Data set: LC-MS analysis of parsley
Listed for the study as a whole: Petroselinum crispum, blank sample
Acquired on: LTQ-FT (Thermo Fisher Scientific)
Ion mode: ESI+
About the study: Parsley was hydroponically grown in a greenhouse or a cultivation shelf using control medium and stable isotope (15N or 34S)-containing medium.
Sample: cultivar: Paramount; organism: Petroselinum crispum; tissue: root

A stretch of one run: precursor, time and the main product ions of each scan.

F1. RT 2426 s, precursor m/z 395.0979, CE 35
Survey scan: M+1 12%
<peaks>
	386.0674; 4%
	377.2006; 100%
	359.0919; 10%
	351.2038; 3%
	349.1341; 4%
	345.1542; 3%
	341.1068; 4%
	333.2196; 4%
	307.2299; 2%
	291.1614; 4%
	273.1641; 9%
	265.2532; 2%
	255.1185; 36%
	237.0439; 5%
	231.0864; 41%
	227.0308; 2%
	221.1183; 3%
	213.0591; 22%
	211.0902; 3%
	189.0362; 52%
	187.0674; 10%
	182.9811; 11%
	175.0258; 3%
	171.0750; 8%
	164.9905; 3%
	146.8952; 96%
	127.0567; 7%
	119.0701; 4%
</peaks>

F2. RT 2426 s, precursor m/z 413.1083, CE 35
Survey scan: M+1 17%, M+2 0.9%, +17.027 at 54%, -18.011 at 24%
<peaks>
	405.1178; 6%
	404.3764; 9%
	396.1583; 100%
	395.3073; 92%
	387.1045; 4%
	383.2792; 6%
	381.1857; 15%
	371.0853; 6%
	370.3425; 7%
	368.9614; 4%
	368.1691; 5%
	367.3687; 8%
	359.3209; 5%
	355.2477; 9%
	353.3602; 6%
	351.2181; 17%
	345.7352; 6%
	343.2034; 5%
	333.3325; 4%
	323.0372; 4%
	322.1084; 5%
	310.2248; 4%
	251.2033; 8%
	250.0063; 7%
	205.9194; 4%
	204.9632; 5%
	171.1747; 7%
	167.0780; 5%
</peaks>

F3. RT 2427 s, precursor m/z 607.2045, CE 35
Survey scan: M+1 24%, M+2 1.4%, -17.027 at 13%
<peaks>
	590.1766; 13%
	589.3615; 66%
	588.6966; 100%
	571.3006; 9%
	570.4608; 11%
	563.6329; 7%
	559.0055; 9%
	523.7271; 7%
	517.8459; 8%
	475.1037; 12%
	441.3325; 10%
	431.4034; 33%
	428.1839; 10%
	427.2560; 27%
	426.3702; 8%
	411.9788; 17%
	411.0053; 89%
	410.2536; 24%
	409.4528; 24%
	393.8691; 11%
	393.1517; 26%
	390.7889; 8%
	375.9678; 22%
	373.1678; 11%
	345.3384; 8%
	289.1051; 9%
	231.0857; 11%
	202.9736; 21%
</peaks>

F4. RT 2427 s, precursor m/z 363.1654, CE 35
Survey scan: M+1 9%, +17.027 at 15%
<peaks>
	353.8776; 20%
	345.0968; 100%
	327.3626; 9%
	320.1078; 5%
	307.2751; 2%
	302.8857; 2%
	299.1703; 6%
	289.2770; 3%
	278.1354; 6%
	272.1382; 4%
	252.1976; 2%
	231.0677; 2%
	217.0029; 2%
	201.0672; 8%
	193.2480; 5%
	183.0338; 13%
	176.9710; 3%
	155.1556; 3%
	145.0396; 2%
	120.9980; 3%
</peaks>

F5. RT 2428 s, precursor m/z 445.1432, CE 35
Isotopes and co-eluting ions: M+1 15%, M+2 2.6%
<peaks>
	253.0090; 100%
	235.1031; 2%
	193.0895; 16%
	161.0376; 6%
</peaks>

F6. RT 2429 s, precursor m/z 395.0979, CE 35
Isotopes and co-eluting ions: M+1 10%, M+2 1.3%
<peaks>
	385.4005; 5%
	377.0734; 99%
	359.0799; 12%
	349.2199; 3%
	341.1528; 8%
	336.2545; 3%
	320.2968; 6%
	309.1730; 5%
	297.1384; 3%
	291.2234; 5%
	273.1799; 11%
	255.0201; 46%
	245.1190; 2%
	237.0420; 6%
	231.0865; 39%
	225.2830; 3%
	221.1211; 6%
	213.0030; 27%
	197.1981; 4%
	189.0432; 45%
	187.0139; 11%
	170.9877; 7%
	169.0963; 3%
	165.0991; 3%
	146.9834; 100%
	129.0944; 2%
	126.9314; 6%
	118.9621; 2%
</peaks>

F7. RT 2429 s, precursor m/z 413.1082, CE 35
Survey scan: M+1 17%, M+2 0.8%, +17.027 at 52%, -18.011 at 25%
<peaks>
	405.0173; 34%
	400.3426; 5%
	398.8509; 4%
	397.3347; 4%
	396.2332; 85%
	395.3111; 100%
	391.1951; 5%
	378.2286; 14%
	377.4327; 8%
	376.3712; 5%
	372.8507; 7%
	370.6532; 12%
	369.1145; 12%
	368.0335; 7%
	359.1399; 5%
	352.2258; 17%
	351.3162; 51%
	348.2001; 4%
	333.2477; 5%
	317.0319; 4%
	310.7972; 7%
	309.0382; 3%
	301.3126; 5%
	274.1681; 5%
	259.0796; 3%
	257.2632; 3%
	247.1158; 6%
	174.8475; 4%
</peaks>

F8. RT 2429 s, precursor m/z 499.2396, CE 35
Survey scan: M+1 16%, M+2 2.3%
<peaks>
	489.9068; 6%
	484.1471; 7%
	481.2683; 100%
	463.3090; 25%
	450.3234; 6%
	441.2769; 4%
	440.2648; 6%
	434.3782; 6%
	425.1441; 7%
	397.3702; 11%
	395.2530; 16%
	384.7340; 6%
	381.1219; 8%
	367.2131; 6%
	351.3295; 7%
	337.1547; 19%
	335.0740; 11%
	332.0264; 10%
	323.3611; 4%
	309.0772; 3%
	307.3274; 6%
	275.0343; 4%
</peaks>

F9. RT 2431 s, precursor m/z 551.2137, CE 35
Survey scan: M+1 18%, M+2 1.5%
<peaks>
	542.3503; 6%
	541.4174; 9%
	533.7888; 6%
	533.1561; 100%
	518.5407; 3%
	515.3970; 15%
	505.2669; 9%
	503.4308; 4%
	475.4853; 5%
	470.0588; 6%
	449.4280; 4%
	431.0743; 4%
	429.4377; 3%
	423.2356; 3%
	421.2407; 6%
	420.4005; 3%
	412.7946; 3%
	403.2847; 8%
	375.1406; 5%
	371.1270; 5%
	366.8943; 3%
	353.2020; 53%
	339.2378; 3%
	325.2307; 6%
	303.1827; 3%
	285.0116; 4%
	177.0790; 6%
	170.8937; 4%
</peaks>

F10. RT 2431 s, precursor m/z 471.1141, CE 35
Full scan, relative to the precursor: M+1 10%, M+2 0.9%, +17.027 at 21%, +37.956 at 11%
<peaks>
	465.9184; 2%
	462.0404; 3%
	453.2848; 27%
	452.4646; 14%
	427.2894; 100%
	409.4373; 5%
	406.0050; 6%
	397.1930; 3%
	395.1745; 2%
	385.3205; 11%
	355.3218; 2%
	341.2425; 9%
	334.3012; 3%
	322.2618; 3%
	309.2873; 18%
	305.3050; 2%
	304.2231; 5%
	223.1072; 31%
	217.8899; 2%
	177.1677; 3%
	149.0064; 4%
</peaks>

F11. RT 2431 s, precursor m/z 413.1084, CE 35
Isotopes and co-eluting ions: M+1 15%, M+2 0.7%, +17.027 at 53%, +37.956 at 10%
<peaks>
	405.3361; 4%
	404.4450; 11%
	397.3748; 4%
	396.2723; 100%
	395.3492; 100%
	391.8013; 3%
	385.2784; 7%
	382.4224; 3%
	368.0576; 6%
	364.2575; 3%
	358.9047; 3%
	351.1754; 25%
	347.8128; 3%
	345.9775; 3%
	345.2627; 4%
	338.0966; 8%
	333.3962; 4%
	325.9052; 12%
	312.3058; 2%
	310.3360; 4%
	309.2504; 12%
	301.0430; 3%
	296.2529; 3%
	291.2454; 3%
	251.0607; 11%
	234.0941; 3%
	205.9510; 6%
	205.2003; 11%
</peaks>

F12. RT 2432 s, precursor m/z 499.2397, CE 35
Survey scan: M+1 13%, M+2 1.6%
<peaks>
	490.4201; 4%
	481.3200; 100%
	469.1187; 13%
	463.3630; 14%
	453.3920; 12%
	445.3245; 5%
	440.5412; 3%
	437.4281; 21%
	411.3657; 19%
	377.0497; 6%
	351.3645; 22%
	337.2447; 4%
	333.3813; 5%
	320.3414; 4%
	316.9792; 3%
	247.2270; 9%
</peaks>

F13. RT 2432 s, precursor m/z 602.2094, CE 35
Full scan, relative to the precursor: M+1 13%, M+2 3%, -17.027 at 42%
<peaks>
	584.3915; 100%
	583.5364; 61%
	579.6985; 9%
	569.8740; 9%
	567.4825; 9%
	566.5264; 47%
	557.4161; 13%
	549.2707; 23%
	546.5320; 12%
	537.7712; 9%
	536.5301; 11%
	511.5062; 26%
	502.9588; 8%
	497.5952; 17%
	467.5636; 11%
	454.0843; 8%
	444.8143; 14%
	440.1878; 7%
	436.3848; 12%
	422.3488; 16%
	419.3622; 11%
	399.2974; 9%
	390.4774; 9%
	330.2241; 11%
	282.9405; 11%
	265.0830; 19%
	257.3150; 7%
	221.0411; 7%
</peaks>

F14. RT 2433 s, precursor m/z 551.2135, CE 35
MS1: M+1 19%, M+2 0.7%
<peaks>
	542.3245; 11%
	541.6168; 11%
	534.6357; 4%
	533.1465; 99%
	531.9911; 20%
	528.3984; 3%
	516.5177; 6%
	514.9987; 8%
	511.2359; 3%
	506.2103; 6%
	486.4178; 5%
	475.2022; 3%
	469.2919; 3%
	421.1663; 3%
	403.2123; 6%
	375.1494; 4%
	374.2092; 4%
	371.2256; 20%
	357.0280; 5%
	354.3038; 3%
	353.1888; 100%
	339.2814; 11%
	325.2099; 7%
	323.3058; 7%
	239.0719; 5%
	225.2069; 6%
	207.0844; 3%
	191.0502; 3%
</peaks>

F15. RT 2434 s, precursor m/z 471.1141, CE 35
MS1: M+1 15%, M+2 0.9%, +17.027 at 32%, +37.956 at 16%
<peaks>
	462.3269; 4%
	453.3357; 30%
	452.4539; 4%
	448.7075; 3%
	438.8117; 4%
	435.4360; 6%
	429.7004; 3%
	427.3244; 100%
	424.0199; 2%
	399.2250; 3%
	394.9930; 3%
	393.2810; 3%
	385.2195; 15%
	377.3485; 3%
	371.1541; 4%
	339.9073; 3%
	339.2980; 10%
	330.9760; 2%
	323.1689; 4%
	321.2391; 6%
	311.2873; 2%
	309.2245; 26%
	290.9508; 3%
	285.0568; 3%
	246.1025; 2%
	223.0203; 28%
	201.0921; 2%
	134.8812; 2%
</peaks>

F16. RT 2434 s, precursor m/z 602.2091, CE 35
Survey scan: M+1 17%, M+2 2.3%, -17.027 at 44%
<peaks>
	593.9344; 7%
	585.0335; 6%
	584.3906; 100%
	583.3235; 56%
	580.5070; 6%
	567.3170; 7%
	565.9899; 15%
	561.1954; 9%
	557.7898; 17%
	555.9490; 7%
	552.5304; 6%
	541.8775; 12%
	536.5244; 27%
	522.6724; 7%
	520.9381; 7%
	519.2249; 8%
	516.2706; 10%
	510.1763; 9%
	484.4621; 7%
	476.5825; 6%
	447.1984; 8%
	444.9005; 17%
	423.0947; 14%
	413.0754; 6%
	365.3751; 9%
	296.0870; 5%
	275.1932; 8%
	247.0883; 28%
</peaks>

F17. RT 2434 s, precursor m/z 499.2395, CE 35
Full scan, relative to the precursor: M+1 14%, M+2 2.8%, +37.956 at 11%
<peaks>
	489.8738; 12%
	483.9599; 9%
	481.2684; 100%
	471.3905; 7%
	470.0820; 9%
	469.0970; 19%
	463.3665; 15%
	460.8777; 5%
	455.2495; 22%
	453.4623; 12%
	452.2663; 5%
	445.3632; 4%
	439.3690; 6%
	438.4080; 6%
	419.1030; 11%
	385.2010; 16%
	381.1039; 6%
	377.3446; 7%
	373.2530; 5%
	369.3273; 10%
	367.0316; 5%
	337.1400; 15%
	309.3562; 4%
	291.2691; 9%
	247.1596; 7%
	239.0291; 9%
	218.0873; 5%
	205.1653; 6%
</peaks>

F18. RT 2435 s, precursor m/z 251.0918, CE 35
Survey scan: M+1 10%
<peaks>
	233.0575; 9%
	205.0576; 100%
	187.0084; 3%
	163.0397; 6%
</peaks>

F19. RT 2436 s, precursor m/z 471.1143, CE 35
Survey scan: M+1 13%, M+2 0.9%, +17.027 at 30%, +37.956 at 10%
<peaks>
	462.4557; 2%
	453.3861; 13%
	435.2237; 3%
	427.2375; 100%
	424.4921; 3%
	385.3762; 3%
	373.2890; 3%
	347.2313; 4%
	339.1239; 7%
	309.1950; 9%
	223.0021; 14%
</peaks>

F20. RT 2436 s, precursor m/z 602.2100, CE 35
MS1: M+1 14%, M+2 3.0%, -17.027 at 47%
<peaks>
	593.6127; 28%
	592.3024; 24%
	585.7280; 21%
	584.1901; 100%
	583.3677; 23%
	580.2116; 22%
	572.1287; 14%
	565.5056; 29%
	560.9095; 19%
	548.7530; 35%
	527.6066; 59%
	519.3744; 29%
	510.1855; 20%
	494.1959; 35%
	473.9785; 29%
	467.4915; 26%
	462.4021; 14%
	457.1591; 17%
	423.3947; 16%
	405.2308; 14%
	403.3118; 16%
	387.4327; 16%
	351.8614; 18%
	298.3319; 17%
	282.8647; 23%
	247.1011; 48%
	233.2594; 22%
	208.1067; 13%
</peaks>

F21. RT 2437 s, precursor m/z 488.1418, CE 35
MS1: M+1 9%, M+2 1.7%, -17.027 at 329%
<peaks>
	470.4139; 26%
	469.3627; 100%
	452.4348; 10%
	451.3811; 41%
	433.4729; 4%
	423.4395; 2%
</peaks>

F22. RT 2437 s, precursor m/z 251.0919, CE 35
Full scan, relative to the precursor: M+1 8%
<peaks>
	233.1104; 9%
	204.9597; 100%
	187.0095; 3%
	162.9759; 8%
	130.9729; 2%
</peaks>

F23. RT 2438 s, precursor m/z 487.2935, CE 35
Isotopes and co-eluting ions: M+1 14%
<peaks>
	469.3229; 100%
	451.3897; 46%
	450.4839; 3%
	433.4287; 5%
	423.4478; 2%
	405.3746; 2%
</peaks>

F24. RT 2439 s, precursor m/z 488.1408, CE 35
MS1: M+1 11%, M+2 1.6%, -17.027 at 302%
<peaks>
	470.3679; 25%
	469.3885; 100%
	452.3887; 14%
	451.3676; 39%
	433.4124; 4%
	405.4626; 2%
</peaks>

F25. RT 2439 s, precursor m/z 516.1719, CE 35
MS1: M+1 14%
<peaks>
	499.4519; 2%
	471.0526; 5%
	435.1054; 3%
	231.0137; 4%
	223.0344; 100%
</peaks>

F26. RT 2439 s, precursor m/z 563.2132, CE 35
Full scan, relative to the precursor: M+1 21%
<peaks>
	554.4726; 14%
	545.3782; 90%
	544.3322; 10%
	543.6473; 6%
	527.2480; 31%
	526.0728; 7%
	517.1196; 21%
	514.2861; 5%
	501.3157; 4%
	482.3531; 3%
	478.9761; 3%
	474.1693; 5%
	457.9459; 3%
	433.3136; 64%
	431.4728; 12%
	424.3145; 13%
	395.1904; 3%
	363.2933; 5%
	357.4285; 6%
	355.2057; 100%
	351.2828; 5%
	337.1661; 7%
	325.2825; 5%
	320.9228; 3%
	307.8730; 6%
	253.1991; 3%
	223.1817; 5%
	201.2278; 5%
</peaks>

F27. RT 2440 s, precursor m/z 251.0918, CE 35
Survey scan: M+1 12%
<peaks>
	233.1075; 10%
	204.9566; 100%
	163.0094; 6%
</peaks>

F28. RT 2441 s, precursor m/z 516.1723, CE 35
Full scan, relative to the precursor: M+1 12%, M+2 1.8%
<peaks>
	499.3917; 2%
	470.9303; 6%
	230.8849; 3%
	223.0318; 100%
</peaks>

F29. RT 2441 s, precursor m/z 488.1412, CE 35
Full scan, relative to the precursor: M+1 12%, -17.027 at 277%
<peaks>
	470.3528; 26%
	469.3637; 100%
	452.3708; 14%
	451.3663; 43%
	443.2480; 2%
	433.3637; 4%
	423.4201; 2%
</peaks>

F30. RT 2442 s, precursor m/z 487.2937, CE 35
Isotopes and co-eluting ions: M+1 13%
<peaks>
	469.3015; 100%
	451.3291; 49%
	443.2815; 4%
	433.4143; 3%
	423.4842; 3%
	405.2496; 2%
</peaks>

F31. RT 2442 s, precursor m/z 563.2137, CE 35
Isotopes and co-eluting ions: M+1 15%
<peaks>
	546.0201; 7%
	545.2294; 100%
	544.3367; 32%
	527.5097; 6%
	526.7522; 11%
	517.0870; 5%
	515.9754; 8%
	515.0453; 4%
	497.4826; 15%
	487.4188; 10%
	479.2150; 6%
	464.9950; 6%
	461.3849; 6%
	433.3115; 86%
	432.4484; 22%
	431.1116; 14%
	425.2577; 4%
	417.2800; 4%
	412.0886; 4%
	401.1550; 11%
	397.2275; 5%
	380.2238; 4%
	355.1962; 54%
	285.2180; 16%
	271.1640; 5%
	253.0448; 6%
	200.9715; 9%
	173.0782; 4%
</peaks>

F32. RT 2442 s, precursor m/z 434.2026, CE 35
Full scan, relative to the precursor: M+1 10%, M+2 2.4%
<peaks>
	416.8524; 18%
	416.1266; 24%
	415.0073; 32%
	401.2422; 3%
	391.3006; 14%
	389.1367; 7%
	385.8006; 5%
	373.4073; 6%
	352.4153; 3%
	304.0858; 4%
	295.1258; 94%
	285.0631; 98%
	277.0352; 12%
	258.7844; 100%
	255.0219; 81%
	253.1000; 4%
	240.9879; 12%
	227.1931; 3%
	219.0182; 13%
	216.8034; 3%
	201.0524; 19%
	188.9914; 27%
	171.0925; 8%
	166.9683; 5%
	150.0521; 6%
	147.0885; 6%
	133.0591; 10%
	127.0065; 4%
</peaks>

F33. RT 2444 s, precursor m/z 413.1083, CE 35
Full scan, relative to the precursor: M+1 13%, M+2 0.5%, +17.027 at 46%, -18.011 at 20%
<peaks>
	404.1258; 3%
	395.1243; 100%
	383.4425; 5%
	376.9826; 9%
	369.3079; 7%
	367.1421; 7%
	364.1799; 3%
	334.2986; 2%
	325.1085; 3%
	311.1528; 2%
	293.3012; 2%
	282.9908; 3%
	273.2247; 3%
	271.0935; 7%
	259.0793; 3%
	251.0247; 3%
	205.1631; 30%
	179.1622; 3%
</peaks>

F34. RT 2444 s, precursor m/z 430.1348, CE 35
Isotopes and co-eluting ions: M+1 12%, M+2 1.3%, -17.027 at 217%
<peaks>
	413.0015; 52%
	412.3797; 18%
	411.2938; 7%
	395.0776; 100%
	377.1256; 13%
	359.1973; 4%
</peaks>

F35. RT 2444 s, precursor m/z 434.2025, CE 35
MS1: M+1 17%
<peaks>
	425.5022; 7%
	421.9586; 5%
	418.3753; 6%
	416.8301; 26%
	416.1650; 25%
	415.1795; 33%
	412.0459; 7%
	397.2642; 7%
	391.2312; 18%
	389.1099; 9%
	373.3992; 6%
	371.2994; 10%
	368.1872; 5%
	317.1217; 8%
	302.1274; 11%
	295.0837; 99%
	285.0504; 99%
	276.8921; 7%
	258.9120; 65%
	254.8860; 100%
	249.1835; 5%
	231.0303; 6%
	219.0114; 9%
	201.0995; 25%
	189.1615; 18%
	162.9663; 6%
	145.0130; 6%
	133.0325; 13%
</peaks>

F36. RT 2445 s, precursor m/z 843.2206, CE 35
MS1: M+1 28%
<peaks>
	825.4075; 3%
	824.3579; 3%
	822.9302; 2%
	799.4017; 6%
	757.1687; 8%
	711.1556; 58%
	681.2749; 55%
	667.1818; 5%
	625.1458; 5%
	595.1227; 2%
	549.1796; 29%
	463.0355; 47%
	301.1764; 100%
	286.1465; 10%
	258.1081; 2%
</peaks>

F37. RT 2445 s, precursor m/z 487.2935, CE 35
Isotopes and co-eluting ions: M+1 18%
<peaks>
	469.3490; 100%
	451.4090; 57%
	443.2977; 4%
	433.3698; 3%
	423.3697; 2%
	335.1923; 3%
</peaks>

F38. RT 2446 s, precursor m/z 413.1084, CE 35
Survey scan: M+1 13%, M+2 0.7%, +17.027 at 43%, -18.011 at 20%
<peaks>
	404.8221; 3%
	404.1392; 11%
	395.2729; 100%
	380.2087; 3%
	376.9374; 18%
	369.2718; 4%
	367.1397; 11%
	366.2216; 3%
	360.3159; 3%
	355.4002; 7%
	351.1328; 6%
	348.7885; 5%
	347.1777; 6%
	326.1309; 2%
	311.0632; 2%
	309.0992; 3%
	291.3652; 2%
	279.8680; 6%
	279.2535; 3%
	271.1152; 8%
	255.1861; 2%
	251.2277; 5%
	243.0344; 2%
	238.8418; 3%
	205.0152; 40%
</peaks>

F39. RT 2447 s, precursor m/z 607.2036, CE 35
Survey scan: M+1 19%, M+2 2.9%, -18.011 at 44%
<peaks>
	590.6292; 3%
	589.3170; 100%
	588.3491; 46%
	571.0117; 15%
	565.8936; 3%
	563.5705; 4%
	559.0475; 6%
	553.1942; 3%
	544.9289; 3%
	531.2336; 6%
	494.7188; 9%
	487.2491; 3%
	477.4236; 3%
	473.3693; 3%
	467.1026; 6%
	459.0703; 6%
	457.2740; 5%
	445.3716; 97%
	444.7026; 18%
	441.4507; 8%
	435.1945; 3%
	377.1608; 4%
	359.3531; 8%
	312.3166; 4%
	311.0095; 5%
	271.0784; 5%
	261.1217; 7%
	204.0730; 3%
</peaks>

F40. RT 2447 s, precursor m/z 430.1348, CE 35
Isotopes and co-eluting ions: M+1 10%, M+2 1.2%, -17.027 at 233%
<peaks>
	421.3926; 3%
	412.9519; 50%
	412.2809; 12%
	411.3065; 7%
	394.9774; 100%
	380.3256; 2%
	377.4348; 5%
	376.8334; 4%
	146.9334; 3%
</peaks>

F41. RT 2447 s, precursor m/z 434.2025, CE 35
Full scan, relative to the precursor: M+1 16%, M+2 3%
<peaks>
	424.9192; 19%
	423.0701; 3%
	417.0947; 7%
	416.3556; 33%
	415.2872; 30%
	398.7574; 5%
	389.0408; 3%
	369.1478; 3%
	353.3201; 4%
	317.3130; 4%
	311.2957; 3%
	302.3230; 11%
	295.0880; 100%
	285.0024; 81%
	270.9740; 6%
	258.8786; 47%
	254.9923; 70%
	248.8322; 4%
	219.0768; 21%
	201.0698; 11%
	188.9907; 27%
	175.2241; 5%
	171.1459; 10%
	164.9449; 4%
	162.8847; 4%
	150.0171; 11%
	132.8683; 9%
	126.8938; 3%
</peaks>

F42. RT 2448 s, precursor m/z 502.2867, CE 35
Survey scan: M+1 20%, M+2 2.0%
<peaks>
	484.8197; 3%
	484.1914; 15%
	483.3364; 9%
	465.2286; 5%
	454.7491; 5%
	452.1394; 3%
	416.1671; 5%
	415.0742; 3%
	369.3723; 6%
	347.0178; 5%
	339.3274; 4%
	329.2691; 10%
	324.8623; 2%
	258.7248; 2%
	256.2546; 3%
	230.8172; 3%
	223.1039; 49%
	163.0422; 100%
</peaks>

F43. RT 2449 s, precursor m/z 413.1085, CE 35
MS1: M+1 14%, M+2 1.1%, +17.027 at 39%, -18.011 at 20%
<peaks>
	406.4332; 4%
	404.4751; 3%
	403.6827; 14%
	401.4249; 3%
	395.2463; 100%
	394.4657; 27%
	377.0566; 13%
	367.1392; 8%
	353.0714; 4%
	348.2661; 3%
	337.2711; 5%
	331.0564; 3%
	323.2054; 3%
	316.1216; 5%
	315.2712; 3%
	312.2562; 5%
	309.3164; 9%
	305.2115; 5%
	301.1973; 6%
	291.2861; 5%
	251.1729; 8%
	239.1531; 5%
	225.2448; 5%
	213.0305; 3%
	209.2485; 4%
	207.0516; 4%
	205.0571; 32%
	162.9952; 3%
</peaks>

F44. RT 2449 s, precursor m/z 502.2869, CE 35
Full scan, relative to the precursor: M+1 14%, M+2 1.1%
<peaks>
	492.9555; 3%
	486.4842; 4%
	485.3512; 7%
	484.2498; 21%
	476.3534; 5%
	470.8623; 4%
	470.1219; 4%
	466.5428; 8%
	429.2772; 3%
	386.1911; 3%
	378.1832; 2%
	371.0726; 2%
	370.3835; 5%
	340.1821; 3%
	334.2708; 2%
	329.1968; 9%
	271.1319; 3%
	223.0428; 51%
	162.9861; 100%
</peaks>

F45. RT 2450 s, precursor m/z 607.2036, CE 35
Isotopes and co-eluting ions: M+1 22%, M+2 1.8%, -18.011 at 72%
<peaks>
	596.1210; 5%
	593.1525; 4%
	589.3868; 92%
	588.4151; 57%
	577.7094; 5%
	577.0945; 6%
	575.9003; 6%
	571.3099; 36%
	570.3859; 9%
	563.4736; 6%
	542.6356; 5%
	531.3007; 4%
	495.3519; 4%
	487.5972; 4%
	485.0723; 7%
	459.3024; 12%
	445.3229; 100%
	441.3160; 10%
	430.9937; 6%
	385.1884; 7%
	381.2834; 3%
	359.0966; 5%
	341.2707; 4%
	321.3001; 6%
	313.1042; 4%
	310.7972; 4%
	288.0938; 4%
	279.0390; 7%
</peaks>

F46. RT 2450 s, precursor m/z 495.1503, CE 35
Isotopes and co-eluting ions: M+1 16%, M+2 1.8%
<peaks>
	485.9112; 9%
	477.3372; 100%
	468.4779; 10%
	467.5472; 8%
	459.1496; 10%
	451.1562; 21%
	450.3538; 12%
	449.4498; 9%
	435.2812; 18%
	430.9032; 7%
	423.4261; 13%
	420.2950; 7%
	397.1066; 14%
	387.2446; 7%
	378.2500; 17%
	365.3142; 13%
	353.1325; 10%
	347.2294; 39%
	333.2051; 7%
	321.1127; 9%
	319.2001; 7%
	303.1639; 9%
	237.2365; 10%
	235.2792; 12%
	231.0010; 8%
	225.0611; 9%
	188.9173; 19%
	184.0952; 7%
</peaks>

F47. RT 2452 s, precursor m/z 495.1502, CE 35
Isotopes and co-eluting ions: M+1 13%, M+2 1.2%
<peaks>
	480.1872; 7%
	477.3681; 100%
	476.2959; 15%
	468.7043; 27%
	464.4386; 13%
	459.0901; 8%
	452.3463; 6%
	451.2806; 40%
	449.3237; 21%
	434.4463; 8%
	365.2486; 6%
	347.2596; 32%
	345.1987; 8%
	335.3684; 15%
	333.2060; 22%
	319.3118; 8%
	265.0224; 10%
	201.0134; 6%
	195.1240; 8%
</peaks>

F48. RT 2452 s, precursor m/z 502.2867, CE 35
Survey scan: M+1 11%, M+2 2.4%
<peaks>
	493.5126; 3%
	485.5891; 2%
	484.3570; 28%
	474.1911; 3%
	466.4508; 2%
	455.2793; 2%
	439.0987; 2%
	430.4349; 3%
	415.1773; 7%
	399.7493; 3%
	397.2345; 2%
	370.2525; 3%
	361.3942; 3%
	329.1193; 6%
	324.6651; 6%
	310.3533; 3%
	223.0788; 44%
	192.9677; 2%
	163.0482; 100%
</peaks>

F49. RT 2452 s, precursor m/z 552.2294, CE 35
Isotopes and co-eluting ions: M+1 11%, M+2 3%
<peaks>
	543.3848; 7%
	542.6204; 6%
	534.1951; 14%
	533.3077; 28%
	530.4352; 2%
	515.0512; 8%
	508.2784; 23%
	507.0833; 30%
	488.7268; 6%
	421.0692; 7%
	419.4442; 4%
	411.3603; 4%
	403.3772; 11%
	385.1900; 4%
	372.8132; 3%
	359.3765; 3%
	352.2357; 4%
	310.0468; 2%
	302.9832; 3%
	211.0757; 100%
	179.0612; 5%
	169.8940; 7%
</peaks>

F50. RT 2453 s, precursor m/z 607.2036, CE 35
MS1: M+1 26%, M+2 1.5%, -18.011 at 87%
<peaks>
	597.7838; 15%
	589.3572; 100%
	588.5693; 35%
	582.5809; 5%
	571.3891; 23%
	570.2892; 8%
	563.4582; 6%
	554.4044; 5%
	543.5759; 7%
	542.4984; 5%
	541.3466; 5%
	521.4636; 4%
	519.2877; 6%
	495.4401; 8%
	477.2643; 14%
	475.1680; 5%
	459.2874; 25%
	445.2659; 80%
	444.0880; 5%
	441.4074; 28%
	431.0551; 4%
	423.2363; 6%
	383.3273; 5%
	354.1084; 6%
	325.0382; 5%
	310.7514; 9%
	251.2082; 4%
	247.2417; 4%
</peaks>

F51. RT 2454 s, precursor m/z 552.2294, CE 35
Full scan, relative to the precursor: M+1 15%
<peaks>
	536.3884; 5%
	534.2281; 9%
	533.2820; 31%
	508.3444; 7%
	507.2936; 25%
	505.0574; 2%
	475.3660; 2%
	464.0595; 2%
	445.3327; 5%
	422.1473; 3%
	421.1981; 6%
	404.3389; 2%
	385.3786; 3%
	371.2315; 4%
	325.0948; 3%
	211.0570; 100%
	179.0924; 7%
	169.9662; 9%
</peaks>
